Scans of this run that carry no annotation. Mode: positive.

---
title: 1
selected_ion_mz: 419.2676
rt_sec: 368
productMz: [157.969,211.101,229.112,247.121,247.191,248.123,265.132,266.134,283.143,284.147,303.083,307.176,401.262,419.266]
I: [0.03,0.16,0.19,0.67,0.02,0.11,1.00,0.08,0.13,0.05,0.02,0.02,0.05,0.05]

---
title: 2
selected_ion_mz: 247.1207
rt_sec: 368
productMz: [138.024,146.993,165.065,211.100,212.116,213.130,229.108,247.121]
I: [0.16,0.14,0.15,0.35,0.15,0.17,0.41,1.00]

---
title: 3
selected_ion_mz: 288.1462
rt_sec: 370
productMz: [103.075,127.036,172.046,174.990,176.120,185.914,211.099,219.987,229.113,247.120,265.132,266.135,269.127,283.135]
I: [0.08,0.08,0.08,0.11,0.09,0.08,0.31,0.09,0.26,0.40,1.00,0.12,0.08,0.08]

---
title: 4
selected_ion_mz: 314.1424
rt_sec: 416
productMz: [105.032,149.059,160.988,179.048,205.068,239.129,257.140,269.077,271.100,275.152,276.165,293.161,294.167,309.133]
I: [0.14,0.21,0.05,0.04,0.05,0.28,0.30,0.05,0.10,1.00,0.11,0.50,0.11,0.05]

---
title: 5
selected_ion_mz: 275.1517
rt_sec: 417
productMz: [121.072,128.990,133.025,161.018,165.005,215.114,223.104,233.101,239.132,240.135,241.170,257.142,258.145,275.152]
I: [0.01,0.02,0.01,0.01,0.02,0.01,0.01,0.02,0.18,0.03,0.01,0.21,0.05,1.00]

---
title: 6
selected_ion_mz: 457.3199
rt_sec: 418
productMz: [239.131,240.132,257.141,258.143,275.153,276.155,277.186,293.162,294.168,311.170]
I: [0.18,0.02,0.21,0.02,1.00,0.11,0.06,0.47,0.05,0.06]

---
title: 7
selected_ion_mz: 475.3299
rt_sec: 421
productMz: [116.987,135.009,145.003,219.949,239.131,257.141,275.151,276.162,286.100,293.164,294.167,311.172,349.166,363.052]
I: [0.03,0.02,0.03,0.03,0.13,0.30,1.00,0.07,0.02,0.59,0.08,0.12,0.03,0.03]

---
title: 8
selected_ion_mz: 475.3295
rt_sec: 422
productMz: [159.005,177.004,239.130,245.081,249.063,257.140,258.142,275.151,276.157,293.165,294.168,295.163,311.185,433.237]
I: [0.03,0.03,0.18,0.03,0.04,0.23,0.03,1.00,0.16,0.50,0.08,0.04,0.05,0.03]

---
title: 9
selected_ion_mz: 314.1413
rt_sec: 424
productMz: [105.033,149.057,149.080,239.127,241.145,257.145,261.232,273.113,275.152,276.154,293.162,294.163,295.170,311.168]
I: [0.27,0.18,0.05,0.21,0.06,0.12,0.06,0.05,1.00,0.11,0.37,0.05,0.05,0.11]

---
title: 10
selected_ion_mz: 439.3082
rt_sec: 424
productMz: [95.087,115.036,214.040,218.101,233.070,239.130,257.140,271.169,275.153,276.157,277.190,293.164,294.166,335.180]
I: [0.07,0.07,0.07,0.08,0.09,0.33,0.37,0.07,1.00,0.14,0.09,0.64,0.08,0.10]

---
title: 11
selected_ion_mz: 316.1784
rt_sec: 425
productMz: [105.033,131.028,148.958,149.060,203.064,205.078,239.128,257.139,258.144,259.032,275.153,276.155,293.163,294.160]
I: [0.12,0.10,0.12,0.34,0.09,0.10,0.30,0.39,0.12,0.12,1.00,0.23,0.52,0.11]

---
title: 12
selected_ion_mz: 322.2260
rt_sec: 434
productMz: [95.085,112.025,112.990,123.114,130.999,149.011,167.020,223.047,267.162,268.163,285.173,285.238,303.183,304.188]
I: [0.17,0.07,0.10,0.08,0.32,0.16,0.47,0.21,0.31,0.08,0.42,0.13,1.00,0.24]

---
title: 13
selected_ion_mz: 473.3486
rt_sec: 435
productMz: [149.013,167.020,217.127,223.049,226.129,267.158,285.173,285.241,303.184,304.189,321.195,322.224,359.210,377.220]
I: [0.23,0.29,0.24,0.45,0.15,0.09,0.23,0.09,1.00,0.09,0.13,0.27,0.49,0.32]

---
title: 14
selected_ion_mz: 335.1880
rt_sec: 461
productMz: [122.973,130.998,155.000,157.015,169.011,170.996,174.988,185.010,189.008,203.019,281.093,317.178,333.150,335.188]
I: [0.09,0.12,0.11,0.16,0.19,0.09,0.25,0.13,0.17,0.10,0.08,1.00,0.11,0.89]

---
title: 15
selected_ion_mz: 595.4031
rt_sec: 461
productMz: [301.201,317.178,318.182,319.187,335.189,336.193,337.193,353.198]
I: [0.03,0.77,0.16,0.02,1.00,0.21,0.02,0.02]

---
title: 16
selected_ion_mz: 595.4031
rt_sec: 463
productMz: [301.200,317.178,318.182,335.189,336.193,337.192]
I: [0.02,0.67,0.13,1.00,0.21,0.03]

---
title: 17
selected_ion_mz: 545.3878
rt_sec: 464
productMz: [301.199,317.178,318.181,335.189,336.192,337.197,353.205]
I: [0.05,0.73,0.15,1.00,0.21,0.04,0.04]

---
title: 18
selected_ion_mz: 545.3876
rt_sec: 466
productMz: [301.199,317.178,318.181,335.189,336.194,353.197]
I: [0.02,0.65,0.09,1.00,0.19,0.03]

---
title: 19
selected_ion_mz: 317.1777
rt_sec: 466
productMz: [105.034,110.975,146.996,149.058,165.005,189.043,225.039,239.092,245.102,249.106,253.108,256.143,297.148,317.179]
I: [0.06,0.18,0.13,0.21,0.06,0.08,0.06,0.05,0.10,0.06,0.06,0.06,0.10,1.00]

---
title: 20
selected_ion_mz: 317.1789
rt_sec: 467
productMz: [107.083,149.059,150.064,155.038,161.007,165.007,168.997,169.054,202.048,209.091,245.108,277.115,309.134,317.178]
I: [0.10,0.57,0.09,0.08,0.12,0.19,0.08,0.10,0.09,0.08,0.12,0.12,0.09,1.00]

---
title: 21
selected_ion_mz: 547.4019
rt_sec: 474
productMz: [293.178,294.184,311.188,311.310,312.193,313.190,329.199,330.202,331.201]
I: [0.32,0.07,0.92,0.02,0.14,0.03,1.00,0.11,0.05]

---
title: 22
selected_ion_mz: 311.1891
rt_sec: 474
productMz: [71.952,82.980,128.985,130.996,133.000,140.985,165.001,185.005,193.043,200.139,205.047,231.089,293.180,311.189]
I: [0.07,0.06,0.08,0.07,0.08,0.08,0.09,0.07,0.06,0.08,0.07,0.07,0.23,1.00]

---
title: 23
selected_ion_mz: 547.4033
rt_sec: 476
productMz: [154.964,177.109,243.007,271.986,293.180,294.171,311.189,311.280,312.195,329.199,330.202,331.205,367.197,379.170]
I: [0.03,0.03,0.03,0.03,0.21,0.06,0.82,0.04,0.17,1.00,0.10,0.08,0.03,0.03]

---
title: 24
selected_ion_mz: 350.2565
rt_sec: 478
productMz: [109.100,131.001,149.013,167.022,185.029,223.046,295.195,311.186,313.206,313.271,314.208,323.156,331.213,332.223]
I: [0.22,0.14,0.19,0.14,0.10,0.13,0.13,0.12,0.36,0.11,0.11,0.10,1.00,0.16]

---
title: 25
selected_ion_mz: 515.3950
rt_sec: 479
productMz: [131.000,149.008,167.024,223.048,231.141,295.197,313.203,313.272,331.216,332.218,350.256,350.756,387.246,405.251]
I: [0.20,0.17,0.21,0.85,0.44,0.16,0.39,0.15,1.00,0.22,0.77,0.31,0.42,0.34]

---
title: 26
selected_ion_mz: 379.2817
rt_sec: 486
productMz: [131.000,158.990,165.009,170.994,175.000,178.976,185.010,189.005,203.044,211.052,261.106,337.211,355.214,379.285]
I: [0.11,0.11,0.10,0.14,0.10,0.11,0.22,0.27,0.14,0.11,0.10,0.20,0.13,1.00]

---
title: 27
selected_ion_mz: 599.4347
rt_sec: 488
productMz: [319.194,320.194,321.222,337.204,338.206,339.216,355.214,356.224]
I: [0.27,0.04,0.03,1.00,0.21,0.02,0.22,0.05]

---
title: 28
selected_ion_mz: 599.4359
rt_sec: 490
productMz: [319.194,320.199,337.204,338.209,339.211,355.215,356.214]
I: [0.22,0.05,1.00,0.16,0.04,0.19,0.02]

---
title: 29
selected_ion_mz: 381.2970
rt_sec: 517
productMz: [130.997,167.037,169.014,170.993,174.989,176.986,181.051,185.010,189.004,191.001,199.024,203.022,337.164,381.299]
I: [0.30,0.31,0.35,0.67,0.78,0.29,0.28,0.88,1.00,0.52,0.61,0.49,0.26,0.55]

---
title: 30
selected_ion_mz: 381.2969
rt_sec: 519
productMz: [130.999,149.008,153.021,157.014,170.995,174.991,185.010,187.005,189.006,191.003,199.024,203.019,217.039,381.301]
I: [0.53,0.35,0.34,0.35,0.66,0.83,1.00,0.29,0.97,0.30,0.45,0.55,0.32,0.40]

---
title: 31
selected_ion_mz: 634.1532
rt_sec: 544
productMz: [167.032,177.113,225.062,264.267,285.006,303.049,337.099,355.082,357.070,358.064,364.093,573.755,611.461,634.151]
I: [0.11,0.10,0.23,0.13,0.15,0.11,0.15,0.19,0.25,0.18,0.12,0.11,0.11,1.00]

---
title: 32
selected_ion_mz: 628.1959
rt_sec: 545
productMz: [167.057,223.062,224.062,225.042,266.995,285.010,286.013,299.062,341.021,355.069,356.069,357.068,359.026,371.102]
I: [0.13,0.44,0.23,0.20,0.21,0.46,0.20,0.45,0.16,1.00,0.38,0.22,0.24,0.14]

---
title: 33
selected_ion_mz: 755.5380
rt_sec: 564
productMz: [115.074,175.132,184.072,186.117,204.989,233.167,284.811,293.295,389.249,445.274,447.292,505.333,563.402,564.375]
I: [0.06,0.09,1.00,0.07,0.06,0.06,0.06,0.06,0.14,0.08,0.21,0.17,0.06,0.08]

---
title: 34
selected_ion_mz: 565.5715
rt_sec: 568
productMz: [281.294,282.279,283.278,299.305,300.311,309.328,310.310,311.316,327.333,357.089,440.108,468.734,563.402,565.564]
I: [0.15,0.89,0.16,0.16,0.04,0.13,1.00,0.18,0.13,0.03,0.03,0.03,0.03,0.09]

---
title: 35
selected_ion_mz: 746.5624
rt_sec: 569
productMz: [99.083,111.088,115.074,117.087,121.101,175.130,184.072,307.840,447.290,603.531,604.533,605.552,606.561,621.433]
I: [0.06,0.05,0.08,0.08,0.07,0.08,1.00,0.05,0.06,0.35,0.23,0.56,0.21,0.08]

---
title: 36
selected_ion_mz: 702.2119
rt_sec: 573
productMz: [223.064,225.041,281.050,285.012,299.062,303.020,355.069,356.069,357.065,359.028,360.026,371.102,429.087,430.091]
I: [0.46,0.16,0.17,0.26,0.43,0.16,1.00,0.33,0.22,0.57,0.13,0.29,0.17,0.14]

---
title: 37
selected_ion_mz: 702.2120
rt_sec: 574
productMz: [167.054,223.063,225.044,281.051,285.011,299.062,355.071,356.071,357.061,359.028,371.099,372.099,373.077,429.090]
I: [0.16,0.38,0.13,0.13,0.24,0.55,1.00,0.40,0.16,0.52,0.14,0.14,0.12,0.21]

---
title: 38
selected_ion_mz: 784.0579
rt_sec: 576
productMz: [117.087,184.072,184.112,185.071,233.176,313.195,331.204,389.249,447.294,505.331,563.373,564.380,601.519,679.459]
I: [0.03,1.00,0.03,0.06,0.06,0.03,0.02,0.04,0.06,0.03,0.03,0.03,0.03,0.03]

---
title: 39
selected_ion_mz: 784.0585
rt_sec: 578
productMz: [115.072,175.130,184.073,185.075,233.179,291.214,313.207,390.315,447.294,563.380,601.516,603.534,621.406,738.488]
I: [0.03,0.02,1.00,0.04,0.04,0.02,0.02,0.03,0.07,0.04,0.04,0.02,0.03,0.03]

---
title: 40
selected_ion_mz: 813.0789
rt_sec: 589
productMz: [117.088,118.092,176.135,184.073,233.173,429.275,447.293,448.300,503.310,563.376,621.414,679.461,680.457,738.483]
I: [0.15,0.10,0.07,1.00,0.06,0.08,0.15,0.10,0.08,0.20,0.07,0.09,0.10,0.07]

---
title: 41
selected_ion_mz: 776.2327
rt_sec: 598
productMz: [223.062,225.042,281.051,285.012,299.061,303.018,355.070,356.067,357.070,359.029,360.028,371.099,373.093,429.087]
I: [0.30,0.23,0.14,0.15,0.67,0.13,1.00,0.29,0.20,0.48,0.19,0.42,0.13,0.27]

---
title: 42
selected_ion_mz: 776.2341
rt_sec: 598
productMz: [167.056,223.062,225.039,281.050,285.009,299.061,300.061,355.070,356.070,357.067,359.028,360.027,371.101,429.088]
I: [0.18,0.44,0.16,0.16,0.46,0.67,0.13,1.00,0.38,0.27,0.57,0.14,0.31,0.23]

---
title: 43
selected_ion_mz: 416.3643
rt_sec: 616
productMz: [95.084,104.063,122.078,135.078,150.067,151.074,151.119,160.122,163.076,163.115,177.091,191.106,205.121,416.362]
I: [0.04,0.04,0.04,0.05,0.25,1.00,0.05,0.06,0.07,0.05,0.09,0.38,0.05,0.30]

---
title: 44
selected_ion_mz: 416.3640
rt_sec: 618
productMz: [107.048,122.069,123.082,123.121,150.067,151.075,152.074,159.074,163.108,166.082,173.130,176.077,191.103,416.368]
I: [0.04,0.04,0.03,0.04,0.13,1.00,0.16,0.03,0.03,0.05,0.04,0.04,0.23,0.22]

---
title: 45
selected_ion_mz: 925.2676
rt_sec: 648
productMz: [167.055,223.063,225.045,299.062,300.059,355.072,356.069,357.066,359.028,360.029,371.104,373.094,429.090,445.114]
I: [0.14,0.31,0.18,0.22,0.18,1.00,0.48,0.28,0.36,0.16,0.50,0.17,0.45,0.15]

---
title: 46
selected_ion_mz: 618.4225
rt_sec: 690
productMz: [133.090,151.953,233.006,248.914,250.977,289.951,371.979,393.971,394.064,456.010,475.996,477.992,540.006,558.011]
I: [0.38,0.30,0.32,0.40,0.31,0.42,0.32,0.35,0.34,0.32,0.51,0.83,1.00,0.65]

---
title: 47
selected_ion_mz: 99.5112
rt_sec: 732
productMz: [83.939,85.931]
I: [1.00,0.88]

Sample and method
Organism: Homo sapiens
Mass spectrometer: maXis
Sample: method: positive ESI, C18 RP-UPLC, maXis Impact, 10 uL injection; clinical group: healthy; extract: methanol-water (4:1); material: breast milk
